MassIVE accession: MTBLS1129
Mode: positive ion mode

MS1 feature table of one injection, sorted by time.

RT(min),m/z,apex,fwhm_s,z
8.52,517.386,2.4e4,4,1
8.52,556.456,1.9e4,4,1
8.52,584.484,5.9e3,3,1
8.52,471.332,4.1e3,39,-
8.53,512.429,6.3e3,4,1
8.53,540.461,5.4e3,4,-
8.54,261.130,7.7e3,69,-
8.55,136.021,6.2e3,171,-
8.55,166.105,6.7e3,47,-
8.56,247.167,4.1e3,12,-
8.59,413.474,1.5e4,2,-
8.60,149.023,1.2e4,3,-
8.60,429.242,6.0e3,3,-
8.62,785.584,2.1e4,17,-
8.62,229.142,9.0e3,3,-
8.63,236.073,5.5e3,3,-
8.63,248.059,4.1e3,3,-
8.63,279.096,1.3e4,2,-
8.65,234.040,2.1e4,149,-
8.65,401.339,7.0e3,3,1
8.65,220.026,5.8e3,10,-
8.65,754.532,9.8e3,13,1
8.65,236.070,5.3e3,14,-
8.65,354.283,4.6e3,20,-
8.66,459.300,7.2e3,3,1
8.69,550.627,7.6e3,5,1
8.69,248.055,4.6e3,21,-
8.72,229.142,6.8e3,3,-
8.75,220.026,5.4e3,8,-
8.81,229.142,6.4e3,2,-
8.83,312.325,1.1e4,4,1
8.86,441.297,4.5e3,6,1
8.89,520.507,1.0e4,8,1
8.92,560.499,4.7e3,7,1
8.93,248.055,4.0e3,16,-
9.00,312.327,9.5e3,2,-
9.00,140.999,6.8e3,2,-
9.00,280.095,6.5e3,2,-
9.00,167.994,6.2e3,1,-
9.02,220.026,5.2e3,4,-
9.14,220.026,5.1e3,6,-
9.16,220.023,4.8e3,3,-
9.19,220.026,5.0e3,2,1
9.19,147.931,1.8e4,68,-
9.23,149.931,1.8e4,65,-
9.25,220.023,5.0e3,3,-
9.33,220.026,5.1e3,6,-
9.38,236.073,4.1e3,3,-
9.40,220.026,5.2e3,3,-
9.43,220.023,5.0e3,5,-
9.50,284.295,2.1e4,3,-
9.50,312.328,1.1e4,2,-
9.50,141.001,9.7e3,2,-
9.50,167.993,8.3e3,1,-
9.50,316.931,7.9e3,2,-
9.50,280.095,6.8e3,2,-
9.50,310.307,6.8e3,2,-
9.51,759.570,6.6e3,13,-
9.51,166.104,6.5e3,36,-
9.52,781.551,4.3e3,25,-
9.52,236.073,4.3e3,6,-
9.56,531.407,1.8e4,3,-
9.56,554.390,1.1e4,4,1
9.56,532.394,7.7e3,4,-
9.56,220.026,5.4e3,29,-
9.56,236.070,4.3e3,6,-
9.58,261.133,7.1e3,3,-
9.66,217.107,8.4e3,3,-
9.66,261.133,7.7e3,5,-
9.71,279.096,8.1e3,8,-
9.72,279.092,7.5e3,3,-
9.78,166.108,6.0e3,5,-
9.85,279.096,7.3e3,5,-
9.86,810.595,6.0e3,42,-
9.87,810.590,5.2e3,4,-
9.92,236.070,4.5e3,7,-
10.00,209.201,2.3e4,3,-
10.00,332.333,1.7e4,3,-
10.00,338.344,1.2e4,1,-
10.00,310.312,9.2e3,2,-
10.00,280.099,7.0e3,2,-
10.00,140.999,6.6e3,1,-
10.00,346.257,5.0e3,3,-
10.01,359.240,5.6e3,36,-
10.01,236.073,5.4e3,11,-
10.01,229.141,8.8e3,70,-
10.01,220.023,4.9e3,2,-
10.05,236.070,4.9e3,3,1
10.18,123.092,1.3e4,145,-
10.18,220.023,5.4e3,13,-
10.18,236.070,5.2e3,14,-
10.19,137.107,4.3e3,145,-
10.21,429.372,1.9e4,5,-
10.21,430.378,1.1e4,5,1
10.21,229.139,8.7e3,16,-
10.22,220.026,4.8e3,8,-
10.27,236.073,5.0e3,3,-
10.39,236.070,5.4e3,3,-
10.43,229.142,8.3e3,7,-
10.44,236.073,5.3e3,4,-
10.48,220.026,5.6e3,9,-
10.50,310.311,1.2e4,1,-
10.50,141.000,1.0e4,2,-
10.50,370.356,9.8e3,1,-
10.50,393.213,8.9e3,2,-
10.50,316.934,7.9e3,2,-
10.50,167.993,7.9e3,1,-
10.51,111.091,1.6e4,10,1
10.51,138.102,9.7e3,16,-
10.51,150.102,6.9e3,13,-
10.51,109.076,6.3e3,147,-
10.52,166.105,1.0e4,8,-
10.52,125.084,2.6e4,145,-
10.52,97.076,9.2e3,5,-
10.54,149.082,5.0e3,116,-
10.56,199.187,4.0e3,55,-
10.56,102.128,3.4e4,6,1
10.57,185.114,9.7e3,43,-
10.57,279.092,9.5e3,16,-
10.57,338.340,3.9e3,6,-
10.58,361.235,1.9e4,3,-
10.58,149.931,1.2e4,2,-
10.58,326.875,6.5e3,3,-
10.58,301.075,6.4e3,3,-
10.58,437.198,5.4e3,2,1
10.58,118.122,3.1e4,6,-
10.58,106.059,3.1e4,1,-
10.58,669.419,2.5e4,2,1
10.58,158.963,2.4e4,3,-
10.58,145.263,1.8e4,1,-
10.58,359.240,1.6e4,3,-
10.58,121.966,1.6e4,2,-
10.58,217.104,1.5e4,4,-
10.58,713.441,1.2e4,3,1
10.58,532.383,8.5e3,6,1
10.58,463.217,7.5e3,2,-
10.58,123.963,7.0e3,2,-
10.58,457.270,6.1e3,3,-
10.58,425.215,6.0e3,3,-
10.58,254.138,5.3e3,3,-
10.58,62.930,4.7e3,1,-
10.58,441.237,4.7e3,2,-
10.58,191.128,4.3e3,3,-
10.58,447.904,4.3e3,2,-
10.59,165.113,3.0e4,1,-
10.59,148.086,1.2e4,3,-
10.59,421.208,1.1e4,2,-
10.59,576.409,9.4e3,3,-
10.59,479.249,7.8e3,2,-
10.59,189.113,7.3e3,3,-
10.59,620.435,7.1e3,3,1
10.59,204.124,5.1e3,3,-
10.59,207.124,4.8e3,2,-
10.59,162.103,4.6e3,16,-
10.59,261.130,3.4e4,2,-
10.59,305.157,3.3e4,2,-
10.59,393.208,1.8e4,2,-
10.59,524.276,1.6e4,1,-
10.59,854.557,8.2e3,2,-
10.59,481.266,6.5e3,1,-
10.60,816.582,3.1e4,2,1
10.60,858.592,1.9e4,2,-
10.60,823.529,1.5e4,2,-
10.60,721.473,1.3e4,2,-
10.60,860.615,1.2e4,3,-
10.60,544.336,6.3e3,2,-
10.60,859.611,5.7e3,2,-
10.60,802.517,5.4e3,2,-
10.60,232.927,3.4e4,2,-
10.60,830.565,3.1e4,2,-
10.60,793.563,3.0e4,2,-
10.60,751.050,2.9e4,1,1
10.60,198.940,2.7e4,2,-
10.60,273.917,2.5e4,2,-
10.60,385.753,2.1e4,2,2
10.60,494.809,2.1e4,1,-
10.60,870.546,2.0e4,1,-
10.60,385.902,1.9e4,2,-
10.60,797.624,1.9e4,2,-
10.60,386.765,1.7e4,2,-
10.60,703.848,1.7e4,2,-
10.60,764.055,1.6e4,1,-
10.60,784.867,1.5e4,2,-
10.60,728.523,1.4e4,2,-
10.60,784.067,1.2e4,1,-
10.60,828.535,1.2e4,3,1
10.60,346.255,1.2e4,2,-
10.60,794.073,1.1e4,1,-
10.60,762.473,1.1e4,1,-
10.60,785.072,1.1e4,1,-
10.60,856.567,9.0e3,2,-
10.60,426.322,9.0e3,3,-
10.60,843.531,8.8e3,1,-
10.60,199.951,8.5e3,2,-
10.60,776.045,8.2e3,1,-
10.60,738.527,8.1e3,2,-
10.60,807.084,7.1e3,1,-
10.60,781.062,5.6e3,1,-
10.60,437.781,5.1e3,2,-
10.61,700.526,3.1e4,2,1
10.61,392.282,3.1e4,2,-
10.61,362.237,3.1e4,2,-
10.61,392.778,3.1e4,2,-
10.61,394.751,2.7e4,2,2
10.61,795.624,2.6e4,2,-
10.61,404.786,2.6e4,2,2
10.61,577.519,2.4e4,3,1
10.61,776.555,2.4e4,2,1
10.61,477.758,2.2e4,2,1
10.61,731.599,2.1e4,2,-
10.61,753.543,2.1e4,2,-
10.61,405.789,2.1e4,2,2
10.61,463.745,2.0e4,2,-
10.61,395.757,2.0e4,2,2
10.61,800.635,1.9e4,2,-
10.61,361.275,1.8e4,2,-
10.61,339.221,1.8e4,2,-
10.61,364.264,1.8e4,2,-
10.61,410.761,1.7e4,2,2
10.61,805.066,1.6e4,1,-
10.61,822.641,1.6e4,3,1
10.61,336.221,1.4e4,2,-
10.61,383.788,1.3e4,2,-
10.61,548.405,1.3e4,2,-
10.61,730.526,1.3e4,2,-
10.61,717.582,1.3e4,2,-
10.61,689.559,1.3e4,2,1
10.61,772.061,1.3e4,2,-
10.61,476.315,1.3e4,2,-
10.61,456.759,1.2e4,2,2
10.61,625.517,1.1e4,3,1
10.61,497.199,1.1e4,2,-
10.61,257.939,1.1e4,2,-
10.61,490.809,1.1e4,2,-
10.61,583.508,1.0e4,2,-
10.61,729.586,9.8e3,1,-
10.61,461.802,9.6e3,1,-
10.61,719.428,8.9e3,2,-
10.61,788.045,8.8e3,2,-
10.61,736.587,8.1e3,2,-
10.61,762.032,8.1e3,1,-
10.61,390.278,7.8e3,1,-
10.61,360.847,7.5e3,3,-
10.61,360.222,7.4e3,2,-
10.61,369.745,7.4e3,3,-
10.61,868.535,6.9e3,2,-
10.61,609.526,6.6e3,2,-
10.61,492.346,6.3e3,2,-
10.61,294.833,5.9e3,2,-
10.61,484.285,5.9e3,2,-
10.61,450.741,4.9e3,1,-
10.61,803.518,4.7e3,2,-
10.61,523.205,4.6e3,2,-
10.61,530.362,4.6e3,1,-
10.61,627.533,2.5e4,3,1
10.61,247.891,2.4e4,3,-
10.61,343.286,1.9e4,2,2
10.61,364.258,1.6e4,2,-
10.61,575.504,1.6e4,3,1
10.61,716.517,1.4e4,2,-
10.61,242.913,1.4e4,3,-
10.61,379.257,1.4e4,2,-
10.61,702.539,1.2e4,2,-
10.61,143.980,1.1e4,2,-
10.61,385.280,1.0e4,2,-
10.61,421.229,9.9e3,2,-
10.61,331.843,9.1e3,9,-
10.61,485.744,8.8e3,2,-
10.61,391.280,8.7e3,3,-
10.61,602.525,8.5e3,3,-
10.61,599.502,8.5e3,3,-
10.61,382.750,8.2e3,3,-
10.61,370.249,8.1e3,4,-
10.61,464.350,7.1e3,2,-
10.61,379.752,6.3e3,2,-
10.61,373.270,5.5e3,2,-
10.61,611.541,5.0e3,2,-
10.61,145.933,5.0e3,4,-
10.61,264.271,4.4e3,2,-
10.62,407.756,2.7e4,2,2
10.62,287.888,2.0e4,2,-
10.62,100.956,1.8e4,4,-
10.62,472.734,1.7e4,2,2
10.62,347.818,1.4e4,8,-
10.62,335.171,1.3e4,2,-
10.62,406.752,1.3e4,2,-
10.62,248.900,1.3e4,8,-
10.62,420.766,1.0e4,2,-
10.62,605.553,1.0e4,3,1
10.62,299.889,9.8e3,3,-
10.62,378.209,9.1e3,2,-
10.62,466.217,6.2e3,2,-
10.62,265.903,6.1e3,2,-
10.62,246.861,5.6e3,3,-
10.62,393.741,5.6e3,1,-
10.62,200.974,4.5e3,4,-
10.62,463.259,6.1e3,3,-
10.62,135.991,5.9e3,3,-
10.62,223.990,5.5e3,8,-
10.62,389.722,4.7e3,2,-
10.63,163.990,2.7e4,3,-
10.63,124.956,1.7e4,4,-
10.63,138.994,1.5e4,3,-
10.63,369.351,1.4e4,4,1
10.63,969.413,1.1e4,1,-
10.63,955.434,9.9e3,1,-
10.63,167.985,8.8e3,4,-
10.63,941.400,8.2e3,1,-
10.63,259.895,8.0e3,3,-
10.63,108.962,7.5e3,5,-
10.63,480.226,5.1e3,3,2
10.63,189.113,4.9e3,4,-
10.63,284.924,4.2e3,2,-
10.63,241.884,3.2e4,3,-
10.63,165.986,3.0e4,3,-
10.63,943.398,2.3e4,1,1
10.63,133.927,1.3e4,3,-
10.63,126.970,1.3e4,5,-
10.63,176.952,7.2e3,1,-
10.63,213.888,5.0e3,2,-
10.63,243.922,4.9e3,3,-
10.63,296.860,4.3e3,3,-
10.63,166.098,4.0e3,4,-
10.64,131.929,3.3e4,3,-
10.64,174.954,2.7e4,3,-
10.64,225.911,2.4e4,3,-
10.64,90.507,2.3e4,6,-
10.64,115.963,1.6e4,7,-
10.64,138.991,1.3e4,3,-
10.64,91.504,1.1e4,5,-
10.64,254.915,7.5e3,2,-
10.64,231.141,7.0e3,4,-
10.64,217.104,4.5e3,4,-
10.64,167.552,4.2e3,2,-
10.64,247.167,1.9e4,5,1
10.64,125.082,1.3e4,6,-
10.64,99.512,9.4e3,6,-
10.64,163.097,9.3e3,5,-
10.64,238.943,8.3e3,3,-
10.64,156.985,7.7e3,7,-
10.64,231.904,7.4e3,3,-
10.64,201.975,6.1e3,3,-
10.64,117.959,5.5e3,7,-
10.64,100.510,4.7e3,5,-
10.64,101.949,4.6e3,4,-
10.64,262.919,4.5e3,5,-
10.65,258.887,1.7e4,24,-
10.65,278.891,1.1e4,4,-
10.65,186.957,8.6e3,7,-
10.65,165.113,8.5e3,5,-
10.65,127.966,7.6e3,5,-
10.65,129.952,7.3e3,7,-
10.65,136.463,5.1e3,8,-
10.65,184.987,4.5e3,8,-
10.65,294.864,4.0e3,4,-
10.66,111.983,2.0e4,18,-
10.66,118.064,1.4e4,11,-
10.66,68.993,1.3e4,7,-
10.66,303.883,9.4e3,7,-
10.66,149.082,7.3e3,5,-
10.66,169.977,3.4e4,24,-
10.66,247.894,1.9e4,4,-
10.66,114.965,1.2e4,40,-
10.66,149.956,7.8e3,6,-
10.66,265.900,4.8e3,3,-
10.67,276.895,1.1e4,33,-
10.67,98.512,1.0e4,20,-
10.67,167.548,4.6e3,17,-
10.67,392.815,1.2e4,8,-
10.67,189.961,4.7e3,6,-
10.68,275.888,1.5e4,9,-
10.68,61.008,1.0e4,9,-
10.68,73.532,4.9e3,10,-
10.68,81.520,3.2e4,9,-
10.68,112.956,2.3e4,14,-
10.68,82.014,8.2e3,14,-
10.68,89.940,4.2e3,12,-
10.69,156.041,7.0e3,11,-
10.69,219.899,2.9e4,10,-
10.69,239.966,1.5e4,7,-
10.70,260.922,2.3e4,4,-
10.70,176.971,8.0e3,20,-
10.70,237.910,6.4e3,2,-
10.70,56.966,5.0e3,13,-
10.70,257.975,4.7e3,4,-
10.70,260.925,2.4e4,8,-
10.70,123.040,1.6e4,14,-
10.70,297.874,8.7e3,11,1
10.70,272.933,8.0e3,11,-
10.70,154.004,4.3e3,16,-
10.71,167.013,2.4e4,18,-
10.71,272.936,7.7e3,2,-
10.71,168.023,4.3e3,15,-
10.71,325.870,4.5e3,11,-
10.71,282.903,4.3e3,5,-
10.72,237.907,5.9e3,7,-
10.72,244.946,5.4e3,2,-
10.72,148.976,6.7e3,15,-
10.73,236.939,1.0e4,25,-
10.73,208.943,3.0e4,15,-
